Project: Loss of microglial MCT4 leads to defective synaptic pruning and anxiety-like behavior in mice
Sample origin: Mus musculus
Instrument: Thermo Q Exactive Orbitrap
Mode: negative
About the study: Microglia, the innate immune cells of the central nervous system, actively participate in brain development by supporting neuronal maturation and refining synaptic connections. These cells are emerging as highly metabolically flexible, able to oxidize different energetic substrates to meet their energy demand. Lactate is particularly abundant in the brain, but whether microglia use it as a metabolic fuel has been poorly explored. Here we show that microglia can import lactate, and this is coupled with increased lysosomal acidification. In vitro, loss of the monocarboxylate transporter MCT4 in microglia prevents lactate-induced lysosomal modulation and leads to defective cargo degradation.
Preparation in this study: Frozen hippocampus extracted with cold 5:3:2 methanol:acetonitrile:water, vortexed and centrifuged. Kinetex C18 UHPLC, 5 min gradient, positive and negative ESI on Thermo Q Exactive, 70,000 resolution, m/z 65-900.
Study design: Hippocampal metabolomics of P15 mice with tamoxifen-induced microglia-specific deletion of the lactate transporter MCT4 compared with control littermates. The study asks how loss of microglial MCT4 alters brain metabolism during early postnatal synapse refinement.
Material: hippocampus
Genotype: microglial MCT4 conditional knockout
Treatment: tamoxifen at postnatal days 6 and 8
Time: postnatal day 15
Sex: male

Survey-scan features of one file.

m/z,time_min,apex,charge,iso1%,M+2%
828.570,2.50,2.8e3,-,-,-
500.278,2.51,2.6e4,1,28,-
221.081,2.52,3.8e3,-,-,-
139.039,2.52,2.9e3,-,-,-
244.982,2.52,2.9e3,-,-,-
885.549,2.52,1.0e5,1,54,15
524.278,2.52,7.7e4,1,32,-
767.543,2.52,6.1e4,-,-,-
772.528,2.52,3.6e4,1,49,-
97.328,2.52,1.9e4,-,-,-
791.567,2.52,1.6e4,-,-,-
810.506,2.52,9.5e3,1,46,-
527.253,2.52,8.2e3,-,-,-
751.547,2.52,7.7e3,-,-,-
530.301,2.52,5.7e3,-,-,-
716.523,2.52,5.4e3,-,-,-
330.291,2.52,4.9e3,-,-,-
451.324,2.52,4.6e3,-,-,-
235.973,2.52,4.6e3,-,-,-
299.150,2.52,4.5e3,-,-,-
819.593,2.52,4.5e3,-,-,-
85.028,2.52,4.3e3,-,-,-
425.267,2.52,4.1e3,-,-,-
127.075,2.52,4.0e3,-,-,-
259.118,2.52,4.0e3,-,-,-
87.044,2.52,3.2e3,-,-,-
389.283,2.53,5.2e4,1,22,-
135.893,2.53,5.0e4,-,-,-
389.288,2.53,4.7e4,-,-,-
128.034,2.53,1.6e4,-,-,-
125.899,2.53,9.1e3,-,-,-
389.268,2.53,8.2e3,-,-,-
282.252,2.53,6.7e3,-,-,-
161.912,2.53,5.7e3,-,-,-
835.532,2.53,5.7e3,-,-,-
239.092,2.53,4.6e3,-,-,-
271.119,2.53,4.5e3,-,-,-
287.113,2.53,4.0e3,-,-,-
158.870,2.53,3.9e3,-,-,-
225.113,2.53,3.6e3,-,-,-
255.196,2.53,3.4e3,-,-,-
197.081,2.53,3.2e3,-,-,-
80.915,2.53,2.9e3,-,-,-
528.272,2.54,2.3e4,1,37,-
840.532,2.54,2.9e3,-,-,-
123.044,2.55,3.4e3,-,-,-
100.998,2.56,7.2e4,-,-,-
92.024,2.56,7.0e4,-,-,-
711.505,2.56,6.7e4,1,53,-
108.019,2.56,5.7e4,-,-,-
124.014,2.56,5.6e4,-,-,-
99.018,2.56,5.2e4,-,-,-
120.019,2.56,5.1e4,-,-,-
147.030,2.56,5.1e4,-,-,-
75.808,2.56,5.1e4,-,-,-
777.625,2.56,5.0e4,-,-,-
122.034,2.56,4.6e4,-,-,-
91.029,2.56,3.5e4,-,-,-
95.023,2.56,2.0e4,-,-,-
768.545,2.56,2.0e4,-,-,-
163.025,2.56,1.5e4,-,-,-
136.014,2.56,1.4e4,-,-,-
102.008,2.56,1.4e4,-,-,-
441.262,2.56,1.3e4,-,-,-
111.018,2.56,1.2e4,-,-,-
156.030,2.56,9.8e3,-,-,-
151.025,2.56,7.7e3,-,-,-
121.014,2.56,7.6e3,-,-,-
168.030,2.56,6.2e3,-,-,-
137.046,2.56,5.9e3,-,-,-
84.019,2.56,5.9e3,-,-,-
138.889,2.56,5.7e3,-,-,-
273.098,2.56,5.6e3,-,-,-
289.129,2.56,5.4e3,-,-,-
162.030,2.56,4.6e3,-,-,-
443.257,2.56,4.4e3,-,-,-
793.560,2.56,4.0e3,-,-,-
389.523,2.56,3.7e3,-,-,-
752.553,2.56,3.7e3,-,-,-
557.496,2.56,4.4e4,1,40,-
392.319,2.57,1.4e4,-,-,-
78.917,2.57,4.0e3,-,-,-
359.171,2.57,4.0e3,-,-,-
389.335,2.59,4.5e4,-,-,-
125.899,2.59,9.6e3,-,-,-
375.318,2.59,6.7e3,-,-,-
331.139,2.59,5.6e3,-,-,-
125.059,2.59,5.0e3,-,-,-
160.934,2.59,4.7e3,-,-,-
243.087,2.60,4.2e3,-,-,-
207.011,2.60,3.5e3,-,-,-
583.512,2.61,5.8e4,1,42,-
349.205,2.61,1.4e4,-,-,-
235.973,2.61,4.2e3,-,-,-
415.324,2.61,4.1e3,-,-,-
164.020,2.61,3.5e3,-,-,-
122.974,2.61,3.3e3,-,-,-
151.039,2.61,2.9e3,-,-,-
108.019,2.61,2.8e4,-,-,-
119.034,2.61,6.2e3,-,-,-
299.223,2.61,5.9e3,-,-,-
819.593,2.61,5.6e3,-,-,-
769.549,2.61,4.1e3,-,-,-
389.098,2.61,4.0e3,-,-,-
642.574,2.61,3.9e3,-,-,-
287.114,2.61,3.9e3,-,-,-
239.201,2.61,3.8e3,-,-,-
119.060,2.61,3.5e3,-,-,-
393.296,2.61,3.3e3,-,-,-
90.008,2.62,4.4e4,-,-,-
118.003,2.62,1.6e4,-,-,-
121.003,2.62,3.4e3,-,-,-
451.324,2.62,3.3e3,-,-,-
389.260,2.63,4.9e3,-,-,-
500.278,2.64,5.5e4,1,29,-
239.059,2.65,1.7e4,-,-,-
797.533,2.65,1.1e4,1,40,-
311.296,2.65,5.1e3,-,-,-
609.528,2.66,5.1e4,1,46,-
365.248,2.66,3.3e4,-,-,-
367.243,2.66,1.2e4,-,-,-
127.075,2.66,3.6e3,-,-,-
146.054,2.66,3.2e3,-,-,-
227.041,2.66,2.8e3,-,-,-
375.165,2.66,2.7e3,-,-,-
816.575,2.67,2.3e4,-,-,-
792.563,2.67,7.5e3,-,-,-
389.357,2.67,5.9e3,-,-,-
551.362,2.67,4.1e3,-,-,-
704.567,2.67,3.9e3,-,-,-
101.059,2.67,3.7e3,-,-,-
389.521,2.67,3.7e3,-,-,-
790.563,2.67,4.1e4,-,-,-
355.264,2.67,2.4e4,-,-,-
834.529,2.67,9.0e3,-,-,-
425.268,2.67,3.6e3,-,-,-
851.563,2.67,3.4e3,-,-,-
327.180,2.67,2.8e3,-,-,-
840.575,2.68,8.3e4,1,51,-
866.590,2.68,4.2e4,-,-,-
890.591,2.68,7.9e3,-,-,-
868.599,2.68,6.8e3,-,-,-
812.521,2.68,4.7e3,-,-,-
787.597,2.68,4.5e3,-,-,-
259.119,2.68,4.1e3,-,-,-
85.173,2.68,4.1e3,-,-,-
548.425,2.68,4.0e3,-,-,-
653.459,2.68,4.0e3,-,-,-
838.559,2.68,3.7e3,-,-,-
561.437,2.68,3.5e3,-,-,-
217.108,2.68,3.5e3,-,-,-
243.087,2.68,3.1e3,-,-,-
151.039,2.68,3.1e3,-,-,-
93.399,2.68,3.0e3,-,-,-
228.205,2.68,2.8e3,-,-,-
125.899,2.69,1.0e4,-,-,-
236.971,2.69,5.1e3,-,-,-
136.990,2.69,4.6e3,-,-,-
116.971,2.69,3.8e3,-,-,-
139.039,2.69,3.4e3,-,-,-
329.160,2.69,2.8e3,-,-,-
92.024,2.70,6.6e4,-,-,-
90.008,2.70,6.2e4,-,-,-
131.035,2.70,5.2e4,-,-,-
93.008,2.70,4.6e4,-,-,-
122.035,2.70,4.5e4,-,-,-
120.019,2.70,4.2e4,-,-,-
99.018,2.70,4.1e4,-,-,-
108.019,2.70,3.9e4,-,-,-
147.030,2.70,3.2e4,-,-,-
100.998,2.70,3.1e4,-,-,-
415.306,2.70,2.8e4,-,-,-
69.008,2.70,2.7e4,-,-,-
116.024,2.70,2.7e4,-,-,-
132.019,2.70,2.0e4,-,-,-
107.024,2.70,1.8e4,-,-,-
117.019,2.70,1.8e4,-,-,-
141.019,2.70,1.8e4,-,-,-
143.035,2.70,1.4e4,-,-,-
98.023,2.70,1.3e4,-,-,-
146.035,2.70,1.3e4,-,-,-
121.998,2.70,1.2e4,-,-,-
155.035,2.70,1.2e4,-,-,-
103.015,2.70,9.0e3,-,-,-
582.377,2.70,6.2e3,-,-,-
158.870,2.70,4.3e3,-,-,-
878.496,2.70,4.0e3,-,-,-
187.097,2.70,3.0e3,-,-,-
229.071,2.70,2.8e3,-,-,-
469.292,2.71,4.9e3,-,-,-
590.338,2.71,4.1e3,-,-,-
828.569,2.71,3.4e3,-,-,-
701.539,2.71,3.1e3,-,-,-
884.538,2.71,2.7e3,-,-,-
273.098,2.71,2.6e3,-,-,-
221.081,2.72,3.7e3,-,-,-
299.149,2.72,3.1e3,-,-,-
116.933,2.73,6.7e3,-,-,-
135.044,2.73,4.2e3,-,-,-
845.609,2.73,3.9e3,-,-,-
